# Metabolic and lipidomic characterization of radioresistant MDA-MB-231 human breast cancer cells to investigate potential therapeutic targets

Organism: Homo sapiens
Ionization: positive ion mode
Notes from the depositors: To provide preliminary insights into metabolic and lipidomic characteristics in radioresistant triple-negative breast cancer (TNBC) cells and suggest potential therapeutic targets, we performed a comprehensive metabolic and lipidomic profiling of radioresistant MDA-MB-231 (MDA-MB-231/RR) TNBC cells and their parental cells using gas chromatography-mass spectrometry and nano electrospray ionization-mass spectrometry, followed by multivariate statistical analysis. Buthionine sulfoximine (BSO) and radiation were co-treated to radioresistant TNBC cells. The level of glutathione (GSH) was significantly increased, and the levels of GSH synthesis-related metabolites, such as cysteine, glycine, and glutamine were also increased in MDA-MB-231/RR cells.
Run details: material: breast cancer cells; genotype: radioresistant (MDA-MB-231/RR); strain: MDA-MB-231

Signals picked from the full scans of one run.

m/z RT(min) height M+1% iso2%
721.4 1.08 2.0e4 - -
577.6 1.08 3.3e4 - -
780.4 1.08 2.6e4 - -
790.3 1.08 2.5e4 - -
768.5 1.08 2.2e4 - -
591.6 1.08 2.0e4 - -
762.6 1.08 3.5e4 55 -
896.8 1.08 2.4e4 - -
622.5 1.08 2.3e4 - -
762.9 1.08 2.1e4 - -
1015.4 1.08 2.1e4 - -
806.4 1.08 2.1e4 69 -
485.3 1.08 2.0e4 - -
720.4 1.08 4.3e4 - -
826.0 1.08 2.5e4 - -
812.2 1.08 2.3e4 - -
686.2 1.08 2.2e4 - -
707.5 1.08 2.2e4 - -
614.5 1.08 2.1e4 - -
1008.1 1.08 2.1e4 - -
703.4 1.09 2.6e4 - -
624.6 1.09 2.4e4 - -
640.7 1.09 2.2e4 - -
844.3 1.09 2.1e4 - -
657.2 1.09 2.0e4 - -
563.3 1.09 3.8e4 - -
813.6 1.09 2.9e4 - -
746.5 1.09 2.7e4 - -
975.9 1.09 2.6e4 - -
735.5 1.09 2.2e4 - -
777.3 1.09 2.1e4 - -
794.8 1.09 2.1e4 - -
720.3 1.09 4.2e4 - -
895.5 1.09 3.4e4 - -
704.6 1.09 2.5e4 - -
777.1 1.09 2.3e4 - -
824.9 1.09 2.3e4 - -
1034.0 1.09 2.2e4 - -
1033.0 1.09 2.0e4 - -
809.7 1.09 2.0e4 - -
